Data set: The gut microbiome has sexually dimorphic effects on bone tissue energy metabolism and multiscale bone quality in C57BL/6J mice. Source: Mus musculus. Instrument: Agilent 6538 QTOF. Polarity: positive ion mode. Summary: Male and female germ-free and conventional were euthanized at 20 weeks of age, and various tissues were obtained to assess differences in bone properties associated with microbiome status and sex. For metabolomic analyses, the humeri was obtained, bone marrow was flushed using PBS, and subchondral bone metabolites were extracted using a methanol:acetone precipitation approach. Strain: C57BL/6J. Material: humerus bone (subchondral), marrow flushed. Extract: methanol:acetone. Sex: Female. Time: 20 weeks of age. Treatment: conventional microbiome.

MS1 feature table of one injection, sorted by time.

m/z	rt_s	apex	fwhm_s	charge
270.912	1244	1.0e3	12	-
126.961	1245	3.0e3	15	-
120.964	1247	6.6e3	15	-
130.998	1247	3.3e3	177	-
161.977	1247	1.6e3	57	-
138.961	1248	1.3e3	20	-
156.957	1248	1.2e3	14	-
132.936	1249	1.4e3	16	-
126.062	1249	1.3e3	18	-
100.939	1251	3.8e3	25	-
111.940	1251	2.2e3	29	-
121.968	1251	2.0e3	38	-
113.939	1251	1.6e3	18	-
117.931	1252	2.7e3	109	-
110.970	1252	1.7e3	26	-
123.027	1252	1.4e3	20	-
120.968	1253	6.0e3	35	-
102.053	1253	5.1e3	153	-
193.923	1253	4.7e3	20	-
100.074	1253	1.8e3	102	-
193.904	1253	1.3e3	12	-
120.949	1253	1.3e3	26	-
289.155	1253	1.2e3	14	-
178.024	1255	1.5e3	18	-
158.976	1256	3.4e3	35	-
153.000	1256	2.1e3	44	-
124.036	1256	1.6e3	19	-
120.078	1256	1.4e3	23	-
176.926	1257	3.8e3	147	-
110.974	1257	1.3e3	38	-
236.851	1257	1.1e3	12	-
126.961	1259	3.2e3	8	-
294.896	1259	1.3e3	18	-
114.088	1259	1.3e3	18	-
125.960	1259	1.3e3	15	-
132.936	1259	1.2e3	11	-
101.990	1259	9.4e2	20	-
108.077	1260	1.7e3	12	-
116.947	1260	1.4e3	12	-
138.961	1262	1.2e3	8	-
193.972	1263	1.6e3	22	-
149.910	1263	1.5e3	16	-
1543.933	1263	9.2e2	12	-
120.964	1264	6.2e3	10	-
193.928	1264	3.5e3	10	-
138.101	1264	2.3e3	33	-
125.984	1264	1.7e3	38	-
111.943	1266	1.9e3	14	-
191.938	1266	1.3e3	12	-
160.982	1267	1.7e3	35	-
124.012	1267	1.6e3	16	-
269.129	1267	1.4e3	27	-
1521.952	1267	1.2e3	38	-
245.127	1268	1.8e3	16	-
226.901	1268	1.7e3	29	-
176.986	1268	1.6e3	23	-
112.987	1270	1.5e3	37	-
123.054	1271	3.0e3	78	-
150.933	1271	1.3e3	10	-
267.261	1272	1.3e3	35	-
156.957	1274	1.3e3	30	-
124.036	1274	1.3e3	37	-
277.210	1274	1.2e3	41	-
134.988	1275	2.0e3	67	-
295.188	1275	1.4e3	25	-
267.113	1275	1.4e3	56	-
381.291	1277	1.7e3	84	-
193.928	1278	2.3e3	11	-
161.981	1278	1.0e3	12	-
413.261	1279	3.4e3	65	-
285.276	1279	3.2e3	10	-
128.069	1279	1.2e3	12	-
256.261	1279	1.1e3	12	-
149.021	1279	1.1e3	8	-
285.271	1281	4.0e3	52	-
110.056	1281	1.7e3	41	-
425.210	1281	1.5e3	42	-
305.239	1282	2.2e3	45	-
158.972	1282	1.7e3	18	-
132.063	1282	1.7e3	75	-
132.099	1282	1.5e3	48	-
126.062	1282	1.5e3	20	-
120.964	1283	2.5e3	14	-
148.110	1283	1.2e3	16	-
297.164	1287	1.5e3	59	-
137.102	1289	1.7e3	23	-
144.062	1289	1.2e3	15	-
172.093	1289	1.1e3	15	-
353.263	1290	2.8e3	82	-
319.219	1290	9.6e2	18	-
217.103	1292	5.7e3	46	-
126.961	1292	2.3e3	20	-
441.294	1294	1.1e3	30	-
108.077	1296	2.0e3	22	-
111.940	1297	1.4e3	16	-
328.860	1297	1.2e3	25	-
321.236	1297	9.3e2	19	-
120.968	1307	1.1e3	7	-
437.190	1307	1.1e3	10	-
226.173	1307	1.1e3	16	-
161.106	1307	1.0e3	10	-
133.924	1307	1.0e3	14	-
109.099	1308	1.1e3	10	-
217.103	1309	5.9e3	15	-
121.086	1309	1.2e3	22	-
215.083	1312	1.9e3	8	-
148.105	1312	1.6e3	12	-
126.062	1312	1.1e3	11	-
331.204	1312	9.5e2	12	-
198.125	1313	1.2e3	26	-
291.187	1315	9.8e2	23	-
307.858	1316	1.8e3	22	-
222.885	1317	1.7e3	14	-
569.707	1317	1.2e3	11	-
198.855	1319	1.5e3	12	-
681.704	1319	1.4e3	11	-
509.747	1319	1.3e3	10	-
295.147	1320	3.2e3	46	-
277.917	1320	3.1e3	15	-
249.904	1320	2.4e3	30	-
334.879	1320	2.2e3	31	-
189.134	1320	1.3e3	14	-
192.941	1322	4.0e3	16	-
335.879	1322	3.0e3	23	-
114.088	1322	2.2e3	8	-
621.746	1322	2.1e3	16	-
368.811	1322	1.9e3	15	-
362.897	1322	1.6e3	16	-
511.743	1322	1.6e3	16	-
536.769	1322	1.6e3	16	-
565.779	1322	1.6e3	10	-
285.271	1322	1.5e3	11	-
851.655	1322	1.3e3	11	-
308.853	1323	5.5e3	20	-
395.830	1323	2.1e3	11	-
337.870	1323	1.6e3	14	-
260.925	1323	1.4e3	11	-
739.656	1323	9.9e2	11	-
142.945	1324	3.1e3	38	-
283.833	1324	3.1e3	25	-
478.807	1324	2.3e3	16	-
420.853	1324	2.0e3	16	-
596.724	1324	1.6e3	16	-
196.860	1324	1.6e3	25	-
362.890	1324	1.6e3	10	-
165.922	1326	4.0e3	22	-
310.855	1326	3.8e3	20	-
563.787	1326	3.0e3	11	-
225.875	1326	2.7e3	18	-
393.833	1326	2.5e3	20	-
453.786	1326	1.8e3	19	-
366.816	1326	1.7e3	22	-
505.829	1326	1.6e3	15	-
250.900	1327	4.3e3	19	-
223.878	1327	3.3e3	22	-
705.573	1327	1.6e3	23	-
424.772	1327	1.1e3	11	-
281.839	1328	3.7e3	23	-
148.084	1328	2.8e3	8	-
161.106	1328	1.7e3	11	-
146.077	1328	1.6e3	12	-
124.516	1330	3.0e3	20	-
124.404	1331	4.2e3	8	-
124.470	1331	3.2e3	11	-
175.118	1331	3.1e3	40	-
124.493	1331	2.6e3	18	-
124.357	1332	4.5e3	14	-
233.906	1332	2.4e3	41	-
172.089	1332	2.0e3	29	-
124.625	1332	1.6e3	16	-
124.380	1334	3.6e3	14	-
133.072	1334	2.4e3	20	-
148.089	1334	2.3e3	14	-
437.183	1335	4.4e3	14	-
161.101	1335	2.6e3	22	-
158.066	1335	2.1e3	19	-
318.884	1335	1.6e3	16	-
192.155	1336	3.4e3	52	-
259.108	1336	3.0e3	42	-
289.119	1338	3.6e3	102	-
106.062	1338	2.5e3	11	-
233.911	1338	2.0e3	15	-
295.087	1338	1.8e3	12	-
151.117	1339	3.6e3	14	-
167.134	1339	2.3e3	22	-
305.154	1341	6.2e3	22	-
208.886	1341	2.7e3	26	-
184.883	1342	6.5e3	12	-
206.890	1342	4.5e3	41	-
311.923	1342	2.3e3	12	-
369.880	1343	2.8e3	27	-
175.030	1343	2.3e3	15	-
427.839	1343	2.1e3	19	-
260.942	1343	1.7e3	11	-
245.133	1345	5.0e3	140	-
124.253	1345	3.5e3	18	-
215.083	1346	2.4e3	29	-
342.862	1346	2.0e3	15	-
273.160	1346	1.8e3	18	-
284.907	1347	3.6e3	87	-
